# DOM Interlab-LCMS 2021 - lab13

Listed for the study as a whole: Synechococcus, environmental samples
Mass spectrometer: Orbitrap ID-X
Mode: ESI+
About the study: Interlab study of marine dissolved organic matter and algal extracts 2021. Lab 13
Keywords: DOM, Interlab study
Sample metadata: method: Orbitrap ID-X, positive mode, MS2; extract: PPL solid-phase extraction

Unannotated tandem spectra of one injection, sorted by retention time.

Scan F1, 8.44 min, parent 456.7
* 331.4/4656
* 349.5/4260
* 363.5/6074
* 381.5/4492
* 391.5/6841
* 409.6/9287
* 409.6/4006
* 423.6/10000
* 423.6/6333
* 441.6/5327

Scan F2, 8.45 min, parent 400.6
* 245.4/4509
* 273.4/4045
* 287.4/4468
* 291.4/5693
* 305.4/6660
* 333.5/7681
* 337.5/4395
* 351.5/8647
* 365.5/10000
* 383.6/6309

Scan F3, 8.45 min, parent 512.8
* 235.3/5811
* 435.6/5127
* 445.6/5142
* 445.6/6895
* 463.6/7725
* 463.7/6104
* 477.6/10000
* 477.7/9541
* 495.7/7769
* 495.7/5483

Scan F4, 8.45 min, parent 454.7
* 345.5/3794
* 359.5/6426
* 377.5/4624
* 387.5/5894
* 391.6/4121
* 405.6/8882
* 419.6/10000
* 419.6/4929
* 437.6/10000
* 454.7/3862

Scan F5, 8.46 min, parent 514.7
* 173.5/4824
* 419.6/6733
* 447.6/9580
* 447.6/4924
* 461.6/5723
* 465.6/5552
* 465.6/9287
* 479.7/10000
* 479.7/7573
* 497.7/6104

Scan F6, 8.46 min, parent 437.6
* 359.5/3232
* 371.5/2487
* 375.6/2974
* 389.5/3586
* 403.6/6953
* 419.6/2487
* 421.6/3052
* 421.6/6792
* 437.6/3582
* 437.6/10000

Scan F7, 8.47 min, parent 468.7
* 355.5/3853
* 373.5/5220
* 401.6/6387
* 405.6/3823
* 419.6/7061
* 433.6/10000
* 433.7/3728
* 451.6/4692
* 451.6/8394
* 468.7/4053

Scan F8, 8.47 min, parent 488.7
* 173.5/4500
* 379.5/6084
* 393.5/7183
* 407.5/4690
* 421.6/6587
* 421.6/6538
* 439.6/10000
* 439.6/4519
* 453.6/8271
* 453.7/8013

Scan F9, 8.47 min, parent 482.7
* 387.5/4656
* 387.6/4795
* 415.6/5249
* 429.6/5112
* 433.6/6318
* 433.6/5269
* 447.6/6812
* 447.6/10000
* 465.6/7729
* 465.7/8374

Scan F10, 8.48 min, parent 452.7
* 385.5/4592
* 399.6/4656
* 403.5/5166
* 403.6/5552
* 417.6/4890
* 417.6/10000
* 435.6/7241
* 435.6/8862
* 452.6/5024
* 452.7/5112

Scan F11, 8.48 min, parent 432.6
* 305.4/5493
* 337.5/6450
* 355.5/4509
* 365.5/6631
* 365.5/7051
* 383.5/10000
* 397.5/6406
* 432.6/5229
* 432.6/6001
* 432.7/8760

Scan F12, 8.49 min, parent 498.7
* 403.6/4043
* 431.6/6318
* 445.6/4280
* 449.6/3828
* 449.6/7158
* 463.6/4080
* 463.7/10000
* 464.7/4219
* 481.6/4365
* 481.7/5176

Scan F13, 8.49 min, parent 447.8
* 170.3/580
* 184.3/1354
* 216.4/1421
* 399.6/497
* 429.7/1968
* 431.6/544
* 447.6/1608
* 447.6/714
* 447.7/809
* 447.8/10000

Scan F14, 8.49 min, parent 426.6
* 333.5/6514
* 351.5/6670
* 361.5/6606
* 361.5/6050
* 379.5/8853
* 379.6/5371
* 393.5/8340
* 393.6/10000
* 411.6/8213
* 411.6/5488

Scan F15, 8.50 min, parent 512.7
* 417.6/4739
* 445.6/4929
* 445.6/7056
* 459.7/5312
* 463.6/7549
* 463.7/6006
* 477.6/8237
* 477.7/10000
* 495.7/6616
* 495.7/8223

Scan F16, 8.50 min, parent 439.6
* 345.5/6025
* 345.5/4509
* 363.5/4531
* 391.5/7080
* 391.6/4380
* 405.6/7959
* 405.6/8457
* 423.6/10000
* 423.6/6504
* 439.6/6045

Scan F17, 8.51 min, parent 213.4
* 91.1/3071
* 93.2/3325
* 97.2/3613
* 111.2/3501
* 119.2/10000
* 133.2/2861
* 135.3/5503
* 159.3/3735
* 177.3/7588
* 195.3/8496

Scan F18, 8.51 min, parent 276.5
* 111.2/3699
* 121.2/2788
* 135.3/1597
* 163.3/4504
* 181.3/5791
* 191.3/6416
* 209.3/6665
* 227.4/10000
* 241.4/2952
* 245.4/8467

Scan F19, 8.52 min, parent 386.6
* 231.3/5005
* 249.4/4343
* 277.4/5488
* 291.4/7012
* 309.4/5957
* 319.4/6758
* 337.5/10000
* 351.5/7363
* 351.5/4863
* 369.5/7197

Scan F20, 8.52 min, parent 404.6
* 263.4/6089
* 295.4/7910
* 309.4/7939
* 313.4/6519
* 323.4/6050
* 337.5/10000
* 355.5/8384
* 387.6/7388
* 404.6/6504
* 404.7/7324

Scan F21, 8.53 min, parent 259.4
* 93.2/2292
* 121.2/6509
* 135.3/2462
* 139.2/3254
* 145.2/2291
* 163.3/5962
* 181.3/3562
* 191.3/3201
* 227.4/5996
* 245.4/10000

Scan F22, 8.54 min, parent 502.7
* 375.5/5078
* 393.5/5698
* 407.6/5859
* 421.6/5620
* 435.6/8374
* 449.6/4814
* 453.6/10000
* 467.7/9771
* 467.7/5366
* 502.8/4900

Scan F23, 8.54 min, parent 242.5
* 57.1/128
* 100.2/269
* 130.3/184
* 142.3/2299
* 184.4/493
* 186.4/1019
* 242.5/10000

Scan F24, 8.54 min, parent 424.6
* 315.4/1439
* 329.5/2000
* 347.5/2101
* 357.5/1483
* 361.5/1676
* 375.5/2512
* 389.5/3396
* 389.6/1694
* 407.6/4104
* 424.7/10000

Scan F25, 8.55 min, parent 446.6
* 291.4/4927
* 319.4/8271
* 333.5/4468
* 337.5/4954
* 351.5/7876
* 379.5/9731
* 397.5/10000
* 411.6/9175
* 446.6/4719
* 446.7/4758

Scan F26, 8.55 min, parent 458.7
* 331.4/5127
* 363.5/5928
* 381.5/4500
* 391.5/6440
* 391.6/4270
* 409.6/10000
* 409.6/3979
* 423.6/8545
* 423.6/6069
* 441.6/6172

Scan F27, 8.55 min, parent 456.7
* 131.2/7524
* 329.5/4121
* 343.5/3669
* 361.5/4805
* 389.5/6846
* 403.6/3657
* 407.5/5225
* 407.6/7383
* 421.6/10000
* 439.6/7051

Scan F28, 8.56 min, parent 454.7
* 299.4/3784
* 359.5/6475
* 377.5/4819
* 387.5/5186
* 391.6/4253
* 405.6/9165
* 419.6/9038
* 419.6/5933
* 437.6/10000
* 437.7/3918

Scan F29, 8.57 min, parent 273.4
* 95.2/4846
* 107.2/7275
* 121.2/4275
* 135.2/7725
* 155.2/4336
* 163.2/10000
* 177.3/8950
* 205.3/5137
* 223.3/7007
* 241.3/3933

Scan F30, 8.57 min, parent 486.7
* 359.5/5649
* 373.5/5220
* 391.6/5488
* 419.6/8521
* 433.6/4929
* 437.6/6772
* 437.6/7734
* 451.6/5059
* 451.6/10000
* 469.7/5869

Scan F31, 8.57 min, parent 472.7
* 345.5/4709
* 359.5/3501
* 363.5/3306
* 377.5/5371
* 405.6/7637
* 419.6/3059
* 423.6/7456
* 437.6/10000
* 437.7/4495
* 455.6/5674

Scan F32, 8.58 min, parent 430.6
* 275.4/3894
* 303.4/4470
* 321.5/4001
* 335.5/6582
* 349.5/3679
* 353.5/3936
* 363.5/8579
* 381.5/10000
* 395.6/8130
* 413.6/5498

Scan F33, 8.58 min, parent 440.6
* 345.5/4775
* 363.5/5737
* 373.5/5225
* 391.5/8228
* 391.6/5303
* 405.6/6895
* 405.6/10000
* 423.6/9565
* 423.6/7295
* 440.7/4526

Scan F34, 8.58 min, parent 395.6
* 257.4/4253
* 301.4/4697
* 317.5/4375
* 329.5/3921
* 347.5/4036
* 360.5/4626
* 361.5/7178
* 378.5/4673
* 379.6/10000
* 395.6/6157

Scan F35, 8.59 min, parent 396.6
* 301.4/4343
* 319.5/4971
* 329.5/4478
* 333.5/3542
* 347.5/6890
* 361.5/6807
* 364.5/3557
* 379.5/3992
* 379.6/10000
* 396.7/5146

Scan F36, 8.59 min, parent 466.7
* 69.1/5220
* 371.5/4497
* 389.5/4670
* 399.5/5063
* 417.6/6841
* 431.6/7432
* 431.6/7515
* 449.6/10000
* 449.7/6680
* 466.7/6606

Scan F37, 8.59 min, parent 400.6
* 245.4/5171
* 273.4/4326
* 291.4/4709
* 305.4/7168
* 323.5/4973
* 333.5/6870
* 337.5/3767
* 351.5/10000
* 365.5/9712
* 383.6/7769

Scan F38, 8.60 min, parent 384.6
* 275.4/5571
* 289.4/6768
* 307.4/5376
* 307.5/5767
* 317.5/5566
* 335.4/6270
* 335.5/8052
* 349.5/9033
* 367.5/6060
* 367.5/10000

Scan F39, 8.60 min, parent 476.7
* 349.5/4214
* 409.6/7031
* 427.6/3953
* 435.6/4148
* 459.6/4160
* 459.7/10000
* 476.7/8701
* 476.7/6138
* 476.7/6465
* 476.8/5879

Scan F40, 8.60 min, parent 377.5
* 81.2/4851
* 137.2/6812
* 155.2/3193
* 203.3/4534
* 205.3/3374
* 329.5/3232
* 331.5/4290
* 347.5/3267
* 359.5/10000
* 377.5/5835

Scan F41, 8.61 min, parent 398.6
* 261.4/5166
* 303.4/6968
* 303.5/5293
* 321.5/5923
* 331.4/5142
* 349.5/10000
* 363.5/8369
* 363.5/7759
* 381.5/9126
* 381.6/7305

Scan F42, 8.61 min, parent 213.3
* 55.1/2715
* 79.1/1006
* 93.2/1279
* 107.2/3667
* 125.2/7104
* 135.2/1854
* 153.2/10000
* 163.2/910
* 181.3/2839
* 199.3/1236

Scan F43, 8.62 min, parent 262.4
* 93.2/730
* 107.2/1857
* 125.2/2615
* 135.2/1443
* 153.2/10000
* 167.3/1049
* 181.3/5166
* 185.3/416
* 199.3/2517
* 213.3/4456

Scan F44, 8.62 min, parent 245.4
* 55.1/952
* 79.1/626
* 93.2/1495
* 107.2/2781
* 125.2/4482
* 135.2/2035
* 153.2/10000
* 167.3/718
* 181.3/3972
* 199.3/1541

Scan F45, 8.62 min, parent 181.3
* 55.1/8223
* 79.1/2382
* 91.1/2379
* 93.2/3083
* 107.2/4290
* 117.2/2305
* 125.2/10000
* 135.2/3767
* 153.2/7500
* 181.3/7861

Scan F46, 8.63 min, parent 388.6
* 233.3/5513
* 261.4/5942
* 275.4/4456
* 279.4/5322
* 293.4/7559
* 303.5/5410
* 307.4/5332
* 321.5/7881
* 339.5/10000
* 353.5/7275

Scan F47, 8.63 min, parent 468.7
* 373.5/5176
* 387.6/4170
* 391.6/4534
* 401.6/6689
* 419.6/8105
* 433.6/9058
* 433.7/4351
* 451.6/4746
* 451.6/10000
* 468.7/4158

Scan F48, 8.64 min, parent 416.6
* 289.4/5527
* 307.4/6094
* 321.5/5942
* 339.5/6641
* 349.5/7051
* 367.5/10000
* 381.5/8306
* 381.6/5210
* 399.6/5356
* 416.7/6333

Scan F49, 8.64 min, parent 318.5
* 125.2/688
* 173.3/593
* 175.2/666
* 191.3/5356
* 219.3/10000
* 220.3/878
* 237.3/1313
* 251.4/8892
* 252.4/921
* 283.4/742

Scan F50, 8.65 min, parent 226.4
* 55.1/2844
* 69.1/1904
* 81.2/2996
* 83.2/3296
* 95.2/2874
* 107.2/2046
* 121.2/1823
* 163.3/3250
* 180.4/6768
* 226.4/10000

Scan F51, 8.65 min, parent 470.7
* 375.5/6187
* 393.5/5156
* 403.5/6436
* 403.6/8022
* 421.6/9756
* 421.6/5796
* 435.6/10000
* 435.6/9741
* 453.6/7427
* 453.7/6577

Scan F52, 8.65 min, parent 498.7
* 389.5/4729
* 403.6/5752
* 431.6/8452
* 449.6/4827
* 449.6/7144
* 463.7/10000
* 463.7/4612
* 464.7/5615
* 481.7/5972
* 498.8/4966

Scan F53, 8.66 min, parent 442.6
* 331.5/4358
* 349.5/3948
* 349.5/4717
* 367.5/4878
* 377.5/7905
* 395.5/5835
* 395.6/7344
* 409.6/4333
* 409.6/10000
* 427.6/4128

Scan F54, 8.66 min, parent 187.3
* 55.1/1577
* 83.2/2942
* 88.1/10000
* 187.3/4648

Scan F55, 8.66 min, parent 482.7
* 387.6/3748
* 405.6/3911
* 415.6/5420
* 429.6/4878
* 433.6/6270
* 433.6/7256
* 447.6/5059
* 447.6/10000
* 465.6/5127
* 465.7/6719

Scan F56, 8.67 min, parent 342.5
* 90.1/3899
* 147.2/2269
* 193.3/5981
* 247.4/2546
* 275.4/2249
* 293.4/10000
* 307.5/2874
* 311.5/5786
* 325.5/7378
* 342.6/2803

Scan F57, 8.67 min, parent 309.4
* 59.1/5249
* 189.3/5771
* 217.3/7515
* 217.3/4905
* 231.3/10000
* 259.4/5288
* 263.4/5298
* 291.4/7778
* 309.4/6919
* 309.5/7637

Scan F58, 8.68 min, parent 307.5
* 173.3/4377
* 201.3/3711
* 229.3/5674
* 233.3/3562
* 247.3/3982
* 247.4/7310
* 275.4/4995
* 289.4/4133
* 307.5/10000
* 307.5/3848

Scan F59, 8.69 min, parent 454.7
* 359.5/3259
* 377.5/2891
* 387.5/2642
* 405.6/4729
* 419.6/4939
* 419.6/3604
* 422.7/10000
* 437.6/5454
* 437.7/2710
* 454.7/2242

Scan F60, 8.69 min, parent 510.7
* 415.6/4487
* 433.6/3240
* 443.6/5415
* 443.6/3323
* 461.6/7290
* 475.7/10000
* 475.7/5117
* 476.7/4775
* 493.7/7705
* 493.7/3481

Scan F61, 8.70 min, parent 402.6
* 136.2/10000
* 153.2/1469
* 277.4/1309
* 295.4/1359
* 313.4/1311
* 323.4/1241
* 337.5/1750
* 355.5/1619
* 369.5/2690
* 387.5/1371

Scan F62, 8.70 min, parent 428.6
* 333.5/6006
* 351.5/7642
* 361.5/6553
* 365.5/5107
* 379.5/10000
* 379.6/5972
* 393.5/7622
* 393.6/8667
* 411.6/9985
* 411.6/5029

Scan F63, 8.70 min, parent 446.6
* 291.4/5034
* 319.4/5498
* 333.5/4822
* 337.5/5029
* 351.5/6694
* 365.5/6113
* 379.5/10000
* 397.5/9326
* 411.6/6919
* 446.7/4663

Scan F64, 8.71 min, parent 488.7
* 361.5/6807
* 379.5/6499
* 393.5/6538
* 421.6/9517
* 421.6/10000
* 439.6/8784
* 439.6/6968
* 453.6/9741
* 453.7/7568
* 488.8/8540

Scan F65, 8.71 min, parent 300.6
* 95.2/1140
* 97.2/635
* 140.2/2688
* 172.3/10000
* 219.3/557
* 300.6/638

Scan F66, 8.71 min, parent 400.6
* 245.4/4043
* 273.4/4761
* 291.4/4648
* 305.4/7378
* 323.5/4944
* 333.5/5928
* 337.5/4666
* 351.5/10000
* 365.5/9595
* 383.6/6875

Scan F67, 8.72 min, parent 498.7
* 385.5/4316
* 403.6/5933
* 417.6/4028
* 431.6/8218
* 445.6/4482
* 449.6/8877
* 463.6/4084
* 463.7/10000
* 463.7/5342
* 481.7/7983

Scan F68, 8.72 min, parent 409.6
* 173.3/5649
* 359.5/4795
* 361.5/4978
* 375.5/5063
* 375.6/7559
* 377.5/6089
* 393.5/8232
* 393.6/7910
* 409.6/10000
* 409.6/8281

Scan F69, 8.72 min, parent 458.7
* 287.4/3943
* 333.5/4905
* 351.5/4033
* 361.5/5200
* 365.5/6704
* 375.5/3813
* 379.5/5640
* 393.5/10000
* 411.6/9160
* 425.6/9102

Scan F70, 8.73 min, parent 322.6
* 69.1/6499
* 101.2/3733
* 118.2/3103
* 184.3/3267
* 252.4/2600
* 254.5/5259
* 304.5/7036
* 305.4/2308
* 322.6/4690
* 322.6/10000

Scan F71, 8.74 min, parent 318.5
* 115.2/1139
* 137.2/1445
* 137.2/2046
* 173.3/1074
* 191.3/3748
* 209.3/1300
* 219.3/10000
* 237.3/5220
* 251.4/2319
* 318.6/1693

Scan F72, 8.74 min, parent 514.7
* 403.5/4009
* 417.6/4031
* 421.6/4326
* 435.6/4797
* 449.6/4031
* 449.6/8223
* 467.6/6113
* 467.7/6196
* 481.6/5103
* 481.7/10000

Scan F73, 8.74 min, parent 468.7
* 285.4/7363
* 317.5/8164
* 403.6/6182
* 408.6/6680
* 421.6/8594
* 421.6/6851
* 435.6/8052
* 435.6/10000
* 453.6/6587
* 453.7/7393

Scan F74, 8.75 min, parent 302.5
* 67.1/2629
* 123.2/2113
* 147.3/1887
* 151.2/1989
* 189.3/5483
* 207.3/7437
* 217.3/4385
* 235.4/7983
* 253.4/10000
* 285.5/2183

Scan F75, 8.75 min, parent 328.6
* 81.2/753
* 95.2/1624
* 98.2/998
* 123.2/1565
* 140.2/3521
* 141.2/1860
* 158.3/7280
* 176.3/3901
* 311.5/975
* 328.6/10000

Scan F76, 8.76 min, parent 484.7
* 357.5/4207
* 389.5/5498
* 403.6/4141
* 417.6/7026
* 417.6/4744
* 435.6/9346
* 449.6/10000
* 449.7/8013
* 467.7/8374
* 467.7/4546

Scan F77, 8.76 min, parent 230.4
* 69.1/2734
* 93.2/1017
* 97.2/1034
* 107.2/1139
* 135.3/4150
* 152.3/1891
* 153.3/2524
* 170.3/959
* 180.3/1506
* 198.3/10000

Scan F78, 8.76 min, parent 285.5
* 67.1/2291
* 123.2/3792
* 147.3/3845
* 151.2/2186
* 171.3/2458
* 189.3/10000
* 207.3/7446
* 217.3/4902
* 235.4/7812
* 253.4/3865

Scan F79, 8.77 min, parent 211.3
* 57.1/3284
* 81.2/3118
* 95.2/2705
* 107.2/3579
* 111.2/3416
* 147.3/4368
* 151.3/3215
* 165.3/3953
* 183.3/9097
* 211.3/10000

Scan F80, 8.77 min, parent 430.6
* 132.2/5254
* 305.4/5112
* 323.4/5654
* 337.5/6211
* 337.5/5103
* 351.5/7021
* 365.5/10000
* 383.5/9204
* 383.6/9507
* 397.6/5488

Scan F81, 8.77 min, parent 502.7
* 173.5/4927
* 375.5/5107
* 389.5/4255
* 403.5/3972
* 407.6/4626
* 435.6/6338
* 435.6/3740
* 453.6/10000
* 467.7/6831
* 467.7/4180

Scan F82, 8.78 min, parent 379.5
* 301.4/4536
* 303.5/5229
* 319.5/4153
* 331.5/10000
* 345.5/5483
* 361.5/4065
* 363.5/3879
* 363.5/9380
* 379.5/5469
* 379.6/9209

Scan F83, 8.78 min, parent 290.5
* 81.2/2111
* 135.3/1665
* 159.3/3894
* 177.3/10000
* 195.3/2600
* 205.3/2113
* 209.4/7539
* 223.4/3047
* 237.4/1571
* 255.4/1896

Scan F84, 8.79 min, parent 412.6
* 317.5/5615
* 317.5/3943
* 335.5/3914
* 345.5/4233
* 345.5/6313
* 349.5/3972
* 363.5/7437
* 377.5/6592
* 377.6/10000
* 395.6/8623

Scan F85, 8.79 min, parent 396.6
* 301.4/5381
* 319.5/5610
* 329.5/4243
* 333.5/4949
* 347.5/7524
* 361.5/7236
* 378.7/7246
* 379.5/4158
* 379.6/8384
* 396.7/10000

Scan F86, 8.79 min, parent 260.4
* 81.2/447
* 107.2/537
* 111.2/651
* 147.3/1276
* 151.3/573
* 165.3/1471
* 175.3/405
* 183.3/6104
* 193.3/567
* 211.3/10000

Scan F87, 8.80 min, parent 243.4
* 57.1/1440
* 81.2/1396
* 105.2/1337
* 107.2/1825
* 111.2/1683
* 147.3/3027
* 165.3/2798
* 175.2/1450
* 183.3/10000
* 211.3/8735

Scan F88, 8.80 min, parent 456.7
* 301.4/3474
* 329.5/4568
* 347.5/4282
* 361.5/6147
* 389.5/6797
* 403.6/3674
* 407.5/5361
* 407.6/9727
* 421.6/10000
* 439.6/7715

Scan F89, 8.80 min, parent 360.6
* 95.2/3032
* 123.2/1592
* 140.2/5752
* 158.3/9878
* 172.3/5674
* 190.3/6685
* 324.6/4600
* 342.6/10000
* 343.6/1963
* 360.6/1741

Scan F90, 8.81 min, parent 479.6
* 89.1/3091
* 93.2/1884
* 105.2/1809
* 119.2/2108
* 445.6/2264
* 463.7/2114
* 479.6/10000
* 479.6/2262
* 479.7/6196
* 479.7/1890

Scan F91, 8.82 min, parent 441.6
* 333.5/4253
* 347.5/7153
* 365.5/5151
* 375.5/6235
* 379.6/4824
* 393.5/4001
* 393.5/9990
* 407.6/9492
* 407.6/4683
* 425.6/10000

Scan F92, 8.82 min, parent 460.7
* 189.3/3352
* 385.5/5337
* 395.6/3564
* 413.6/3315
* 427.6/3906
* 427.6/4858
* 431.6/3262
* 431.6/4727
* 445.6/10000
* 445.7/4880

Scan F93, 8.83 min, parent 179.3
* 81.2/1654
* 91.1/2051
* 93.2/847
* 105.2/4573
* 119.2/998
* 123.2/854
* 133.2/10000
* 151.3/8711
* 161.3/1581
* 179.3/4229

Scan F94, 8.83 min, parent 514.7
* 173.5/9141
* 403.6/6328
* 421.6/5762
* 449.6/6660
* 449.6/10000
* 467.6/9868
* 467.7/9375
* 481.6/6699
* 481.7/9688
* 482.7/6479

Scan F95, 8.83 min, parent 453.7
* 359.5/6812
* 377.5/4980
* 387.5/5430
* 387.6/3965
* 405.6/9048
* 419.6/8833
* 419.6/6846
* 437.6/10000
* 437.7/5591
* 453.6/6250

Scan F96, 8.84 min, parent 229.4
* 81.2/695
* 105.2/975
* 107.2/696
* 109.2/1277
* 119.2/710
* 133.2/5034
* 151.3/7256
* 161.3/1130
* 179.3/10000
* 211.3/2412

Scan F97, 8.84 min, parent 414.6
* 287.4/3972
* 301.4/3943
* 305.4/4099
* 319.5/5498
* 347.5/6753
* 365.5/5532
* 365.5/7847
* 379.6/10000
* 397.5/3618
* 397.6/6914

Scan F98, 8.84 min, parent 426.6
* 271.4/3284
* 317.5/3889
* 331.5/5117
* 349.5/4373
* 359.5/5171
* 363.5/3674
* 377.5/7451
* 391.6/10000
* 409.6/3511
* 409.6/8555

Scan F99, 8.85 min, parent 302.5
* 137.2/1670
* 147.3/2964
* 171.3/2556
* 173.3/732
* 189.3/5171
* 207.3/10000
* 217.3/2388
* 235.4/2891
* 253.4/5542
* 285.5/2219

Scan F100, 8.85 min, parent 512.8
* 417.6/4282
* 445.6/6558
* 459.7/4866
* 463.6/5786
* 463.7/6597
* 477.6/6650
* 477.7/10000
* 478.7/4871
* 495.7/5962
* 495.7/6660

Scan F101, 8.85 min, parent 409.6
* 271.4/4595
* 331.5/5225
* 333.5/5049
* 359.5/5645
* 361.5/5181
* 375.6/7881
* 393.5/8247
* 393.6/7363
* 409.6/7388
* 409.6/10000

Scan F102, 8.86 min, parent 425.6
* 331.5/5674
* 349.5/3840
* 359.5/5972
* 363.5/4202
* 377.5/8750
* 391.6/10000
* 393.5/4070
* 409.6/4170
* 409.6/9214
* 425.6/4792

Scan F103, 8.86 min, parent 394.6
* 69.1/10000
* 87.1/2864
* 299.4/2939
* 317.5/4534
* 345.5/3555
* 359.5/4019
* 359.5/3208
* 377.5/5127
* 377.6/4595
* 394.6/3137

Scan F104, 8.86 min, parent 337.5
* 173.3/3037
* 217.3/2815
* 231.3/2859
* 231.4/2891
* 245.4/3525
* 259.4/3262
* 303.5/2761
* 305.4/3201
* 337.5/10000
* 337.6/4766

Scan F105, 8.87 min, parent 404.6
* 136.2/10000
* 201.2/1426
* 203.2/2252
* 277.4/1412
* 295.4/1428
* 323.4/1377
* 355.5/2286
* 387.6/1460
* 404.6/1790
* 404.7/3762

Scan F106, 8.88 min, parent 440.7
* 345.5/5151
* 363.5/5117
* 363.5/4453
* 373.5/7231
* 391.5/6353
* 391.6/6724
* 405.6/5137
* 405.6/10000
* 423.6/6758
* 423.6/9775

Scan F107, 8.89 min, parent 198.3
* 56.1/610
* 74.1/320
* 83.1/1672
* 91.1/1511
* 108.2/977
* 116.1/330
* 125.2/528
* 150.2/319
* 156.2/485
* 198.3/10000

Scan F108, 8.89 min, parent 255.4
* 83.1/648
* 91.1/851
* 198.3/6748
* 199.3/10000
* 200.3/697
* 255.4/8828

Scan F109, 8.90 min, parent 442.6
* 317.5/6875
* 335.5/5044
* 345.5/4519
* 349.5/5308
* 363.5/4641
* 377.5/8252
* 395.5/7266
* 395.6/9272
* 409.6/10000
* 427.6/6133

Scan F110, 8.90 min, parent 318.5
* 163.3/810
* 173.3/837
* 177.3/2383
* 191.3/3047
* 195.3/1204
* 209.3/2517
* 219.3/2487
* 237.3/1570
* 251.4/10000
* 283.4/1277

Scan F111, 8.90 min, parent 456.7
* 329.5/4629
* 347.5/4175
* 361.5/5293
* 375.5/4412
* 379.6/4805
* 389.5/8120
* 407.5/5142
* 407.6/9248
* 421.6/10000
* 439.6/7832

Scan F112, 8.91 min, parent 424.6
* 329.5/5503
* 347.5/5107
* 357.5/4568
* 361.5/4534
* 375.5/7744
* 389.5/7847
* 389.6/4629
* 407.6/10000
* 407.6/4055
* 424.6/4424

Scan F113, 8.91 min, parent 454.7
* 345.5/4438
* 359.5/6147
* 377.5/5278
* 387.5/5220
* 387.6/4209
* 405.6/8394
* 419.6/7778
* 419.6/7974
* 437.6/10000
* 437.6/5625

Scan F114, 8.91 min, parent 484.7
* 389.5/5859
* 417.6/7373
* 417.6/5864
* 431.6/4417
* 435.6/10000
* 435.6/4790
* 449.6/8052
* 449.7/7075
* 467.7/6577
* 467.7/5171

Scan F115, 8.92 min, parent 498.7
* 371.5/4072
* 403.6/5420
* 431.6/7188
* 449.6/10000
* 450.6/3960
* 463.7/8687
* 463.7/5273
* 464.7/4131
* 481.6/4285
* 481.7/6270

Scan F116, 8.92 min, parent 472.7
* 107.2/4973
* 171.2/7271
* 197.3/7212
* 211.3/5444
* 247.3/10000
* 377.5/3181
* 405.6/4006
* 419.6/5366
* 423.6/5664
* 437.6/5039

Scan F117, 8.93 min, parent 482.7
* 93.2/4258
* 387.6/5029
* 415.6/6343
* 419.6/4158
* 433.6/4800
* 433.6/8530
* 447.6/10000
* 447.7/4087
* 465.6/4927
* 465.7/8354

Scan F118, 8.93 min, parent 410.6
* 315.5/5088
* 333.5/4617
* 333.5/4297
* 343.5/4062
* 361.5/6973
* 361.5/7373
* 375.6/9302
* 393.5/9463
* 393.6/10000
* 410.6/5537
